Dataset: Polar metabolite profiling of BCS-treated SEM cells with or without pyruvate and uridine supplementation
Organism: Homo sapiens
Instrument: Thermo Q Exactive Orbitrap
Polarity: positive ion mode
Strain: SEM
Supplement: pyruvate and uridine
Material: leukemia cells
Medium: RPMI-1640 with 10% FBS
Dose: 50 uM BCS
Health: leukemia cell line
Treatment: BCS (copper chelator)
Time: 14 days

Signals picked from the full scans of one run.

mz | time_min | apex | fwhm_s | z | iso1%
403.302 | 8.70 | 3.8e4 | 26 | - | -
114.055 | 8.72 | 5.7e5 | 7 | - | -
343.151 | 8.72 | 1.3e5 | 15 | - | -
157.073 | 8.72 | 1.2e5 | 19 | - | -
211.018 | 8.72 | 8.8e4 | 9 | - | -
167.092 | 8.72 | 8.2e4 | 19 | - | -
332.145 | 8.72 | 7.7e4 | 15 | - | -
280.161 | 8.72 | 7.4e4 | 41 | - | -
117.075 | 8.72 | 7.0e4 | 7 | - | -
274.273 | 8.72 | 6.3e4 | 24 | - | -
370.194 | 8.72 | 5.7e4 | 13 | - | -
157.133 | 8.72 | 5.7e4 | 27 | - | -
322.122 | 8.72 | 5.3e4 | 6 | - | -
277.199 | 8.72 | 4.9e4 | 20 | - | -
152.070 | 8.72 | 4.7e4 | 26 | - | -
261.241 | 8.72 | 4.6e4 | 20 | - | -
685.195 | 8.72 | 4.5e4 | 21 | - | -
372.115 | 8.72 | 4.4e4 | 9 | - | -
136.112 | 8.75 | 1.4e5 | 113 | - | -
139.018 | 8.75 | 6.9e4 | 24 | - | -
317.180 | 8.75 | 6.3e4 | 6 | - | -
176.139 | 8.75 | 5.9e4 | 21 | - | -
175.089 | 8.75 | 5.8e4 | 27 | - | -
95.060 | 8.75 | 5.3e4 | 20 | - | -
117.082 | 8.75 | 4.9e4 | 12 | - | -
202.143 | 8.75 | 4.8e4 | 24 | - | -
253.179 | 8.75 | 4.5e4 | 29 | - | -
237.195 | 8.75 | 3.9e4 | 18 | - | -
164.090 | 8.77 | 4.3e5 | 21 | - | -
128.143 | 8.77 | 4.0e5 | 72 | - | -
176.091 | 8.77 | 3.0e5 | 10 | - | -
371.039 | 8.77 | 2.0e5 | 13 | - | -
375.196 | 8.77 | 1.6e5 | 13 | - | -
187.069 | 8.77 | 8.9e4 | 13 | - | -
116.107 | 8.77 | 6.7e4 | 33 | - | -
380.165 | 8.77 | 6.6e4 | 24 | - | -
366.130 | 8.77 | 6.3e4 | 6 | - | -
210.042 | 8.77 | 6.2e4 | 12 | - | -
647.453 | 8.77 | 5.9e4 | 33 | - | -
169.122 | 8.77 | 5.7e4 | 35 | - | -
376.074 | 8.77 | 5.1e4 | 6 | - | -
186.148 | 8.77 | 4.4e4 | 20 | - | -
202.107 | 8.77 | 4.4e4 | 23 | - | -
294.226 | 8.77 | 3.7e4 | 18 | - | -
135.095 | 8.80 | 2.5e5 | 10 | - | -
358.070 | 8.80 | 1.7e5 | 15 | - | -
123.099 | 8.80 | 6.8e4 | 99 | - | -
97.991 | 8.80 | 6.7e4 | 24 | - | -
352.319 | 8.80 | 6.7e4 | 29 | - | -
235.153 | 8.80 | 5.6e4 | 27 | - | -
156.138 | 8.80 | 4.8e4 | 26 | - | -
219.174 | 8.80 | 4.2e4 | 24 | - | -
133.073 | 8.82 | 1.6e5 | 12 | - | -
123.040 | 8.82 | 1.5e5 | 29 | - | -
98.984 | 8.82 | 1.3e5 | 7 | - | -
120.044 | 8.82 | 1.1e5 | 9 | - | -
213.159 | 8.82 | 1.0e5 | 38 | - | -
296.064 | 8.82 | 9.7e4 | 6 | - | -
463.143 | 8.82 | 7.2e4 | 7 | - | -
184.180 | 8.82 | 7.1e4 | 38 | - | -
684.194 | 8.82 | 6.7e4 | 33 | - | -
160.096 | 8.82 | 6.6e4 | 35 | - | -
139.111 | 8.82 | 6.3e4 | 7 | - | -
175.072 | 8.85 | 4.0e5 | 10 | 1 | 11
294.108 | 8.85 | 3.4e5 | 10 | - | -
251.123 | 8.85 | 2.9e5 | 12 | - | -
362.081 | 8.85 | 1.8e5 | 7 | - | -
284.105 | 8.85 | 1.8e5 | 7 | - | -
688.105 | 8.85 | 9.6e4 | 6 | - | -
95.101 | 8.85 | 8.7e4 | 21 | - | -
279.179 | 8.85 | 7.9e4 | 27 | - | -
290.134 | 8.85 | 7.7e4 | 9 | - | -
158.165 | 8.85 | 7.4e4 | 88 | - | -
285.093 | 8.85 | 5.9e4 | 7 | - | -
110.289 | 8.85 | 5.5e4 | 6 | - | -
421.319 | 8.85 | 4.9e4 | 27 | - | -
178.107 | 8.85 | 4.8e4 | 27 | - | -
228.122 | 8.85 | 4.5e4 | 7 | - | -
124.999 | 8.87 | 5.1e5 | 9 | - | -
281.096 | 8.87 | 3.3e5 | 9 | - | -
86.096 | 8.87 | 1.2e5 | 12 | - | -
115.123 | 8.87 | 1.0e5 | 58 | - | -
176.080 | 8.87 | 7.3e4 | 6 | - | -
190.049 | 8.87 | 7.0e4 | 30 | - | -
537.165 | 8.87 | 6.9e4 | 27 | - | -
229.117 | 8.87 | 6.5e4 | 27 | - | -
115.075 | 8.87 | 5.2e4 | 29 | - | -
442.125 | 8.90 | 5.5e5 | 6 | - | -
259.107 | 8.90 | 3.0e5 | 12 | - | -
297.091 | 8.90 | 2.6e5 | 4 | - | -
98.984 | 8.90 | 2.1e5 | 10 | - | -
134.081 | 8.90 | 1.7e5 | 13 | - | -
71.073 | 8.90 | 1.3e5 | 7 | - | -
230.095 | 8.90 | 9.4e4 | 15 | - | -
416.058 | 8.92 | 4.7e5 | 4 | - | -
214.032 | 8.92 | 4.6e5 | 7 | - | -
184.073 | 8.92 | 4.5e5 | 12 | - | -
155.045 | 8.92 | 2.5e5 | 18 | - | -
399.031 | 8.92 | 2.3e5 | 24 | - | -
83.060 | 8.92 | 2.1e5 | 43 | - | -
319.061 | 8.92 | 1.7e5 | 7 | - | -
230.078 | 8.92 | 1.7e5 | 6 | - | -
233.026 | 8.92 | 1.1e5 | 12 | - | -
427.097 | 8.92 | 1.0e5 | 22 | - | -
117.075 | 8.92 | 8.9e4 | 12 | - | -
398.030 | 8.95 | 5.0e5 | 12 | - | -
204.043 | 8.95 | 4.6e5 | 38 | - | -
231.097 | 8.95 | 4.5e5 | 12 | - | -
190.034 | 8.95 | 4.2e5 | 16 | - | -
293.097 | 8.95 | 4.1e5 | 34 | - | -
275.087 | 8.95 | 3.6e5 | 10 | - | -
173.055 | 8.95 | 3.4e5 | 15 | - | -
567.054 | 8.95 | 3.3e5 | 7 | 1 | 50
266.086 | 8.95 | 2.8e5 | 15 | - | -
297.056 | 8.95 | 2.6e5 | 7 | - | -
273.018 | 8.95 | 2.3e5 | 13 | - | -
430.106 | 8.95 | 2.3e5 | 9 | - | -
400.014 | 8.95 | 2.1e5 | 10 | - | -
162.076 | 8.95 | 1.9e5 | 18 | - | -
176.055 | 8.95 | 1.9e5 | 22 | - | -
415.061 | 8.95 | 1.6e5 | 19 | - | -
758.072 | 8.95 | 1.5e5 | 15 | - | -
84.042 | 8.95 | 1.5e5 | 18 | - | -
296.096 | 8.95 | 1.4e5 | 24 | - | -
274.103 | 8.95 | 1.3e5 | 22 | - | -
277.102 | 8.95 | 1.3e5 | 16 | - | -
633.062 | 8.95 | 1.2e5 | 15 | - | -
458.084 | 8.95 | 1.1e5 | 18 | - | -
270.053 | 8.95 | 1.1e5 | 34 | - | -
508.052 | 8.95 | 1.0e5 | 12 | - | -
377.986 | 8.95 | 9.9e4 | 7 | - | -
207.047 | 8.95 | 8.8e4 | 7 | - | -
171.040 | 8.95 | 8.5e4 | 6 | - | -
174.076 | 8.95 | 8.5e4 | 13 | - | -
83.270 | 8.95 | 7.1e4 | 10 | - | -
452.319 | 8.95 | 6.9e4 | 42 | - | -
89.034 | 8.95 | 6.6e4 | 9 | - | -
415.006 | 8.95 | 6.2e4 | 7 | - | -
235.169 | 8.95 | 6.0e4 | 36 | - | -
200.164 | 8.95 | 5.7e4 | 32 | - | -
773.067 | 8.97 | 5.4e5 | 10 | 1 | 23
345.054 | 8.97 | 5.2e5 | 9 | - | -
146.044 | 8.97 | 4.5e5 | 15 | - | -
523.046 | 8.97 | 4.4e5 | 12 | - | -
333.568 | 8.97 | 4.4e5 | 6 | - | -
156.029 | 8.97 | 4.4e5 | 13 | - | -
626.074 | 8.97 | 4.1e5 | 9 | - | -
208.044 | 8.97 | 3.2e5 | 16 | - | -
324.090 | 8.97 | 2.7e5 | 22 | - | -
405.207 | 8.97 | 2.3e5 | 12 | - | -
751.085 | 8.97 | 2.3e5 | 6 | - | -
736.095 | 8.97 | 2.0e5 | 13 | - | -
322.075 | 8.97 | 1.8e5 | 24 | - | -
366.065 | 8.97 | 1.5e5 | 10 | - | -
215.066 | 8.97 | 1.3e5 | 22 | - | -
307.064 | 8.97 | 1.1e5 | 10 | - | -
488.233 | 8.97 | 1.1e5 | 9 | - | -
287.047 | 8.97 | 1.0e5 | 15 | - | -
213.086 | 8.97 | 9.6e4 | 18 | - | -
306.081 | 8.97 | 9.2e4 | 27 | - | -
268.102 | 8.97 | 8.4e4 | 15 | - | -
214.070 | 8.97 | 7.9e4 | 12 | - | -
248.076 | 8.97 | 6.0e4 | 13 | - | -
387.034 | 9.00 | 4.0e5 | 9 | - | -
278.086 | 9.00 | 3.8e5 | 19 | - | -
167.048 | 9.00 | 3.7e5 | 13 | - | -
97.028 | 9.00 | 3.0e5 | 6 | - | -
414.058 | 9.00 | 2.9e5 | 13 | - | -
108.011 | 9.00 | 2.6e5 | 12 | - | -
389.009 | 9.00 | 2.4e5 | 18 | - | -
263.075 | 9.00 | 1.9e5 | 10 | - | -
128.034 | 9.00 | 1.9e5 | 22 | - | -
143.048 | 9.00 | 1.7e5 | 12 | - | -
284.096 | 9.00 | 1.5e5 | 12 | - | -
380.086 | 9.00 | 1.4e5 | 28 | - | -
195.052 | 9.00 | 1.4e5 | 6 | - | -
127.019 | 9.00 | 1.2e5 | 12 | - | -
648.056 | 9.00 | 1.2e5 | 9 | - | -
191.127 | 9.00 | 1.1e5 | 216 | - | -
292.971 | 9.00 | 1.0e5 | 29 | - | -
101.016 | 9.00 | 1.0e5 | 12 | - | -
140.034 | 9.00 | 1.0e5 | 13 | - | -
387.535 | 9.00 | 9.2e4 | 10 | - | -
370.084 | 9.00 | 8.9e4 | 9 | - | -
419.108 | 9.00 | 8.2e4 | 9 | - | -
261.059 | 9.00 | 6.3e4 | 18 | - | -
328.010 | 9.00 | 6.1e4 | 38 | - | -
376.049 | 9.02 | 3.9e5 | 9 | 1 | 29
611.080 | 9.02 | 3.0e5 | 13 | - | -
218.065 | 9.02 | 2.6e5 | 13 | - | -
115.039 | 9.02 | 2.3e5 | 15 | - | -
72.080 | 9.02 | 2.3e5 | 10 | - | -
214.995 | 9.02 | 2.2e5 | 29 | - | -
127.021 | 9.02 | 2.1e5 | 12 | - | -
310.038 | 9.02 | 2.0e5 | 18 | - | -
362.019 | 9.02 | 1.8e5 | 12 | - | -
476.068 | 9.02 | 1.6e5 | 13 | - | -
146.980 | 9.02 | 1.6e5 | 73 | - | -
536.164 | 9.02 | 1.4e5 | 313 | - | -
628.071 | 9.02 | 1.2e5 | 6 | - | -
293.040 | 9.02 | 1.1e5 | 15 | - | -
158.044 | 9.02 | 1.0e5 | 22 | - | -
502.030 | 9.02 | 1.0e5 | 9 | - | -
314.107 | 9.02 | 7.8e4 | 18 | - | -
240.047 | 9.04 | 1.8e5 | 29 | - | -
449.035 | 9.04 | 1.5e5 | 7 | - | -
168.011 | 9.04 | 1.3e5 | 16 | - | -
115.050 | 9.04 | 7.9e4 | 24 | - | -
96.044 | 9.04 | 7.8e4 | 10 | - | -
144.982 | 9.07 | 5.1e5 | 25 | - | -
206.065 | 9.07 | 4.2e5 | 15 | - | -
177.031 | 9.07 | 3.0e5 | 12 | - | -
351.054 | 9.07 | 2.9e5 | 19 | - | -
485.074 | 9.07 | 2.2e5 | 16 | - | -
96.016 | 9.07 | 1.9e5 | 19 | - | -
248.034 | 9.07 | 1.4e5 | 6 | - | -
112.022 | 9.07 | 1.3e5 | 12 | - | -
233.112 | 9.07 | 1.1e5 | 12 | - | -
175.005 | 9.07 | 1.1e5 | 24 | - | -
370.095 | 9.07 | 9.7e4 | 12 | - | -
171.054 | 9.07 | 9.4e4 | 7 | - | -
434.332 | 9.07 | 9.1e4 | 7 | - | -
316.058 | 9.07 | 8.3e4 | 35 | - | -
73.064 | 9.07 | 7.2e4 | 10 | - | -
155.014 | 9.07 | 7.0e4 | 10 | - | -
146.092 | 9.09 | 4.4e5 | 13 | - | -
413.036 | 9.09 | 3.7e5 | 22 | - | -
97.028 | 9.09 | 3.4e5 | 6 | - | -
369.083 | 9.09 | 3.1e5 | 19 | - | -
92.016 | 9.09 | 2.2e5 | 12 | - | -
374.128 | 9.09 | 1.9e5 | 10 | - | -
500.053 | 9.09 | 1.8e5 | 13 | - | -
258.519 | 9.09 | 1.4e5 | 12 | - | -
218.995 | 9.09 | 1.3e5 | 25 | - | -
371.313 | 9.09 | 1.2e5 | 583 | - | -
338.093 | 9.09 | 1.2e5 | 29 | - | -
758.210 | 9.09 | 7.5e4 | 34 | - | -
395.024 | 9.12 | 3.6e5 | 25 | - | -
147.067 | 9.12 | 2.8e5 | 6 | - | -
375.051 | 9.12 | 2.7e5 | 16 | - | -
272.042 | 9.12 | 2.3e5 | 27 | - | -
182.057 | 9.12 | 2.0e5 | 9 | - | -
80.049 | 9.12 | 1.5e5 | 43 | - | -
367.147 | 9.12 | 1.2e5 | 10 | - | -
304.065 | 9.12 | 1.0e5 | 12 | - | -
508.037 | 9.12 | 8.2e4 | 7 | - | -
232.081 | 9.14 | 5.7e5 | 10 | - | -
430.062 | 9.14 | 4.4e5 | 25 | - | -
147.027 | 9.14 | 2.6e5 | 12 | - | -
130.088 | 9.14 | 2.4e5 | 10 | - | -
386.091 | 9.14 | 2.0e5 | 19 | - | -
130.060 | 9.14 | 2.0e5 | 16 | - | -
377.026 | 9.14 | 1.5e5 | 25 | - | -
201.025 | 9.14 | 9.5e4 | 12 | - | -
130.057 | 9.17 | 4.5e5 | 13 | - | -
147.086 | 9.17 | 3.7e5 | 10 | - | -
85.052 | 9.17 | 2.5e5 | 9 | - | -
391.046 | 9.17 | 2.0e5 | 24 | - | -
258.071 | 9.17 | 1.3e5 | 7 | - | -
238.009 | 9.17 | 9.5e4 | 19 | - | -
114.055 | 9.17 | 8.0e4 | 16 | - | -
209.076 | 9.19 | 5.3e5 | 24 | - | -
220.081 | 9.19 | 3.7e5 | 10 | - | -
418.959 | 9.19 | 3.1e5 | 4 | - | -
393.080 | 9.19 | 2.3e5 | 28 | - | -
588.083 | 9.19 | 1.8e5 | 19 | - | -
738.128 | 9.19 | 1.7e5 | 19 | - | -
570.071 | 9.19 | 1.4e5 | 18 | - | -
376.065 | 9.19 | 1.3e5 | 22 | - | -
200.037 | 9.19 | 1.1e5 | 36 | - | -
260.075 | 9.19 | 9.1e4 | 21 | - | -
293.195 | 9.19 | 8.8e4 | 46 | - | -
158.153 | 9.22 | 3.6e5 | 18 | - | -
391.016 | 9.22 | 3.6e5 | 22 | - | -
154.049 | 9.22 | 1.5e5 | 19 | - | -
367.095 | 9.22 | 1.2e5 | 22 | - | -
73.028 | 9.22 | 9.7e4 | 13 | - | -
107.070 | 9.22 | 6.8e4 | 12 | - | -
435.017 | 9.24 | 4.8e5 | 31 | - | -
73.789 | 9.24 | 3.4e5 | 10 | - | -
364.054 | 9.24 | 2.8e5 | 19 | 2 | 43
523.570 | 9.24 | 1.8e5 | 9 | - | -
847.126 | 9.24 | 1.8e5 | 7 | - | -
112.039 | 9.24 | 1.6e5 | 28 | - | -
507.125 | 9.24 | 1.5e5 | 10 | - | -
258.053 | 9.24 | 1.2e5 | 40 | - | -
75.031 | 9.24 | 1.2e5 | 13 | - | -
73.788 | 9.24 | 1.2e5 | 12 | - | -
79.021 | 9.24 | 1.1e5 | 18 | - | -
173.091 | 9.24 | 1.1e5 | 18 | - | -
566.057 | 9.24 | 1.1e5 | 27 | - | -
417.066 | 9.24 | 1.1e5 | 18 | - | -
118.122 | 9.24 | 9.9e4 | 13 | - | -
554.111 | 9.24 | 8.9e4 | 10 | - | -
252.996 | 9.24 | 7.2e4 | 16 | - | -
542.067 | 9.26 | 1.9e5 | 10 | - | -
368.047 | 9.26 | 1.7e5 | 16 | 2 | 65
198.052 | 9.26 | 1.6e5 | 6 | - | -
120.055 | 9.26 | 1.6e5 | 296 | - | -
259.092 | 9.26 | 1.6e5 | 18 | - | -
130.064 | 9.26 | 1.5e5 | 16 | - | -
412.087 | 9.26 | 1.3e5 | 13 | - | -
377.037 | 9.26 | 1.3e5 | 18 | - | -
409.074 | 9.26 | 9.7e4 | 15 | - | -
372.042 | 9.29 | 4.7e5 | 16 | 2 | 31
190.118 | 9.29 | 2.1e5 | 7 | - | -
200.068 | 9.29 | 1.6e5 | 12 | - | -
593.039 | 9.29 | 1.4e5 | 28 | - | -
280.161 | 9.29 | 1.2e5 | 21 | - | -
469.068 | 9.29 | 1.2e5 | 10 | - | -
483.107 | 9.29 | 1.1e5 | 6 | - | -
124.039 | 9.29 | 9.7e4 | 77 | - | -
239.127 | 9.29 | 8.7e4 | 509 | - | -
301.113 | 9.31 | 2.9e5 | 10 | - | -
70.028 | 9.31 | 1.7e5 | 10 | - | -
288.021 | 9.31 | 9.2e4 | 10 | - | -
375.537 | 9.31 | 8.8e4 | 12 | - | -
492.112 | 9.34 | 4.3e5 | 12 | - | -
376.036 | 9.34 | 3.7e5 | 13 | - | -
410.071 | 9.34 | 3.6e5 | 18 | - | -
416.065 | 9.34 | 2.8e5 | 22 | - | -
157.060 | 9.34 | 2.2e5 | 9 | - | -
155.042 | 9.34 | 2.2e5 | 13 | - | -
559.053 | 9.34 | 1.9e5 | 10 | - | -
276.070 | 9.34 | 1.7e5 | 32 | - | -
323.016 | 9.34 | 1.3e5 | 9 | - | -
115.050 | 9.34 | 9.4e4 | 15 | - | -
342.101 | 9.34 | 8.2e4 | 10 | - | -
123.080 | 9.34 | 6.6e4 | 72 | - | -
123.117 | 9.34 | 5.8e4 | 37 | - | -
133.056 | 9.36 | 5.6e5 | 4 | - | -
567.048 | 9.36 | 4.1e5 | 21 | - | -
321.091 | 9.36 | 2.3e5 | 21 | - | -
433.106 | 9.36 | 1.5e5 | 12 | - | -
98.023 | 9.36 | 1.2e5 | 7 | - | -
457.156 | 9.36 | 1.0e5 | 6 | - | -
268.101 | 9.36 | 1.0e5 | 18 | - | -
317.077 | 9.36 | 9.4e4 | 10 | - | -
73.065 | 9.36 | 8.8e4 | 21 | - | -
144.029 | 9.36 | 5.8e4 | 9 | - | -
329.060 | 9.39 | 5.7e5 | 13 | 1 | 14
239.066 | 9.39 | 4.2e5 | 10 | - | -
398.014 | 9.39 | 3.2e5 | 16 | - | -
742.087 | 9.39 | 3.1e5 | 21 | - | -
693.128 | 9.39 | 2.3e5 | 19 | - | -
289.054 | 9.39 | 2.3e5 | 13 | - | -
281.061 | 9.39 | 2.3e5 | 16 | - | -
234.076 | 9.39 | 2.1e5 | 12 | - | -
333.103 | 9.39 | 2.1e5 | 7 | - | -
188.055 | 9.39 | 2.0e5 | 9 | - | -
376.085 | 9.39 | 2.0e5 | 13 | - | -
365.103 | 9.39 | 1.9e5 | 13 | - | -
245.076 | 9.39 | 1.4e5 | 12 | - | -
190.082 | 9.39 | 1.2e5 | 10 | - | -
207.061 | 9.39 | 9.3e4 | 10 | - | -
157.133 | 9.39 | 8.0e4 | 33 | - | -
182.027 | 9.39 | 6.1e4 | 6 | - | -
163.071 | 9.39 | 5.8e4 | 12 | - | -
294.081 | 9.41 | 3.8e5 | 7 | - | -
461.015 | 9.41 | 3.6e5 | 9 | - | -
233.026 | 9.41 | 2.8e5 | 7 | - | -
212.052 | 9.41 | 2.4e5 | 7 | - | -
333.105 | 9.41 | 2.3e5 | 9 | - | -
301.051 | 9.41 | 2.2e5 | 6 | - | -
255.058 | 9.41 | 1.8e5 | 7 | - | -
417.042 | 9.41 | 1.7e5 | 7 | - | -
134.044 | 9.41 | 1.5e5 | 7 | - | -
303.081 | 9.41 | 1.3e5 | 32 | - | -
263.073 | 9.41 | 1.3e5 | 6 | - | -
323.143 | 9.41 | 1.1e5 | 13 | - | -
450.102 | 9.41 | 1.1e5 | 9 | - | -
213.159 | 9.41 | 1.0e5 | 474 | - | -
231.010 | 9.41 | 9.9e4 | 7 | - | -
164.091 | 9.41 | 9.8e4 | 28 | - | -
155.045 | 9.41 | 9.3e4 | 10 | - | -
329.047 | 9.41 | 8.9e4 | 7 | - | -
345.041 | 9.41 | 8.5e4 | 9 | - | -
415.078 | 9.41 | 7.9e4 | 12 | - | -
406.113 | 9.41 | 7.2e4 | 13 | - | -
185.117 | 9.41 | 7.1e4 | 22 | - | -
127.050 | 9.41 | 6.8e4 | 12 | - | -
222.097 | 9.41 | 5.9e4 | 12 | - | -
144.065 | 9.44 | 4.6e5 | 13 | - | -
265.111 | 9.44 | 4.0e5 | 30 | 1 | 14
666.128 | 9.44 | 3.0e5 | 12 | 1 | 27
441.160 | 9.44 | 2.9e5 | 6 | - | -
323.107 | 9.44 | 2.6e5 | 18 | - | -
247.092 | 9.44 | 2.6e5 | 6 | - | -
290.067 | 9.44 | 2.4e5 | 4 | 1 | 24
274.103 | 9.44 | 1.6e5 | 18 | - | -
445.976 | 9.44 | 1.4e5 | 7 | - | -
203.066 | 9.44 | 1.3e5 | 4 | - | -
298.038 | 9.44 | 1.1e5 | 6 | - | -
185.092 | 9.44 | 9.8e4 | 6 | - | -
409.087 | 9.44 | 8.0e4 | 12 | - | -
229.081 | 9.44 | 8.0e4 | 10 | - | -
214.070 | 9.44 | 7.9e4 | 22 | - | -
160.060 | 9.44 | 7.6e4 | 16 | - | -
427.097 | 9.44 | 7.3e4 | 12 | - | -
222.112 | 9.44 | 6.7e4 | 15 | - | -
